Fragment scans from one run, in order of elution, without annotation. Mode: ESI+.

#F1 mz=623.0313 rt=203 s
269.9359 (19), 331.9532 (22), 393.9693 (39), 413.9787 (23), 415.9714 (28), 475.9923 (19), 477.9892 (43), 540.0071 (67), 558.0182 (26), 623.0302 (100)

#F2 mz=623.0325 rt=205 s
331.9523 (27), 393.9715 (39), 413.9763 (27), 415.9727 (21), 455.9872 (31), 475.9958 (34), 477.9881 (52), 540.0065 (79), 623.0298 (100)

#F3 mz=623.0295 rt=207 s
331.9545 (26), 393.9699 (45), 413.9741 (24), 415.9706 (26), 455.9879 (27), 475.9921 (36), 477.9894 (43), 540.0065 (77), 558.0162 (38), 623.0313 (100)

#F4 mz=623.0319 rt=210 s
331.9536 (22), 351.9600 (24), 393.9718 (39), 455.9893 (24), 475.9928 (35), 477.9893 (52), 540.0056 (81), 623.0316 (100)

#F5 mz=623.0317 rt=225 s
289.9444 (24), 331.9524 (23), 393.9716 (36), 413.9784 (20), 415.9719 (26), 455.9872 (23), 475.9926 (29), 477.9865 (39), 540.0046 (80), 558.0168 (29), 623.0300 (100)

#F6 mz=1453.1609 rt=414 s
249.1237 (7), 1446.8199 (10), 1453.1573 (100)

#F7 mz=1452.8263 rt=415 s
1446.4900 (6), 1446.8204 (7), 1447.1523 (7), 1452.8256 (100)

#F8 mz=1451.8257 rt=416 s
136.0757 (16), 249.1230 (15), 1446.4806 (19), 1447.1576 (21), 1451.8252 (100)

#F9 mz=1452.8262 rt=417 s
136.0757 (3), 249.1211 (3), 1442.8296 (6), 1446.4857 (6), 1452.8263 (100)

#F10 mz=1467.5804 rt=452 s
136.0757 (23), 244.1281 (61), 301.1508 (46), 1393.2075 (12), 1393.5331 (21), 1393.8756 (19), 1467.5833 (100)

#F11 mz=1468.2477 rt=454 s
136.0754 (5), 244.1283 (20), 301.1498 (17), 1393.5476 (10), 1393.8761 (11), 1394.2146 (7), 1394.5454 (6), 1468.2472 (100)

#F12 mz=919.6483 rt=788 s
104.1071 (44), 105.1101 (2), 184.0737 (4), 482.3607 (100), 483.3646 (25), 484.3666 (3)

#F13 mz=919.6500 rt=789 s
104.1070 (46), 105.1104 (3), 184.0732 (3), 482.3601 (100), 483.3640 (24), 484.3677 (3)

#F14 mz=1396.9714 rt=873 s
448.3185 (3), 466.3287 (100), 467.3327 (21), 468.3360 (4), 931.6484 (32), 932.6511 (15), 933.6583 (4), 1396.9706 (9)

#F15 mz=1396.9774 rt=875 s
423.2883 (2), 448.3212 (3), 466.3286 (100), 467.3318 (22), 468.3348 (5), 931.6481 (30), 932.6519 (14), 933.6548 (4), 1396.9724 (10)

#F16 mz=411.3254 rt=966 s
95.0854 (8), 107.0851 (3), 109.1006 (4), 121.0998 (3), 123.1165 (4), 145.1005 (8), 147.0804 (5), 158.0720 (5), 173.0953 (100), 174.0986 (9), 175.1101 (17), 187.1124 (4), 191.1057 (67), 192.1090 (8), 213.1278 (6), 227.1423 (4), 393.3137 (16), 394.3154 (5), 411.3230 (58)

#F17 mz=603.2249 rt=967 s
471.2161 (4), 498.2045 (25), 499.2108 (25), 500.2146 (9), 527.2054 (21), 603.2198 (100)

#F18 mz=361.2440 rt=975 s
71.0854 (2), 100.9363 (2), 102.9519 (8), 104.9676 (37), 122.9778 (15), 361.2431 (100)

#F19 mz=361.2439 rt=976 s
85.1010 (2), 90.9161 (2), 100.9363 (3), 102.9522 (9), 104.9673 (38), 122.9778 (15), 361.2431 (100)

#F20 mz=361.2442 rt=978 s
85.1013 (3), 90.9160 (2), 100.9361 (2), 102.9523 (7), 104.9677 (37), 122.9786 (16), 361.2432 (100)

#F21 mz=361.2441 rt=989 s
71.0856 (3), 90.9159 (3), 102.9527 (7), 104.9680 (36), 122.9783 (18), 361.2439 (100)

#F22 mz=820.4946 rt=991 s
184.0732 (100), 185.0767 (5), 196.0737 (3), 277.1800 (18), 278.1831 (3), 341.3057 (2), 351.2162 (2), 617.4786 (8), 618.4836 (3), 818.5907 (2), 820.4945 (14)

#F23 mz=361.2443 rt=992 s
102.9523 (8), 104.9681 (36), 122.9788 (14), 361.2439 (100)

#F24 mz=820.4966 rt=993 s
184.0731 (100), 185.0764 (6), 196.0727 (3), 249.1844 (3), 277.1799 (24), 278.1826 (4), 341.3049 (4), 351.2163 (3), 617.4775 (9), 618.4813 (3), 635.4876 (2), 802.4830 (2), 820.4964 (20)

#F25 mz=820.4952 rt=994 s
184.0731 (100), 185.0761 (5), 196.0737 (3), 249.1849 (3), 277.1801 (26), 278.1835 (5), 341.3054 (4), 351.2169 (4), 364.2118 (2), 617.4766 (12), 618.4814 (4), 635.4863 (2), 818.5988 (2), 820.4960 (22)

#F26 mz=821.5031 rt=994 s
184.0732 (100), 185.0768 (6), 196.0730 (2), 249.1847 (3), 277.1797 (28), 278.1831 (5), 341.3048 (5), 351.2162 (4), 364.2115 (3), 617.4773 (12), 618.4808 (6), 635.4885 (3), 821.4997 (11)

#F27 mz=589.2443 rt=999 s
485.2330 (9), 529.2212 (11), 530.2305 (11), 587.2270 (4), 589.2428 (100)

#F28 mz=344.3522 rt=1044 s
74.0601 (20), 344.3521 (100)

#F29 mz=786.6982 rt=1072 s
74.0600 (10), 86.0974 (3), 104.1072 (2), 125.0001 (4), 184.0734 (100), 185.0768 (7), 344.3524 (89), 345.3557 (17), 346.3623 (2), 784.5858 (11)

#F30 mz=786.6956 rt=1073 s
74.0601 (8), 86.0965 (3), 104.1079 (2), 125.0001 (2), 184.0735 (100), 185.0766 (6), 344.3527 (75), 345.3554 (13), 784.5839 (13)

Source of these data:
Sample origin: Orbicella faveolata
Acquired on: impact II
Preparation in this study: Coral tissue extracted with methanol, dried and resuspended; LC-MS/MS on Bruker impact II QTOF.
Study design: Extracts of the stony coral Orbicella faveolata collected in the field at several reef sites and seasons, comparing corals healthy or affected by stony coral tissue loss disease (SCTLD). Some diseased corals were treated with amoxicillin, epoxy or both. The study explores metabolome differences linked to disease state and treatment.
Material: coral tissue extract
Setting: ECA
Health: healthy (SCTLD absent)
Time: Winter
Treatment: amoxicillin and epoxy
Title: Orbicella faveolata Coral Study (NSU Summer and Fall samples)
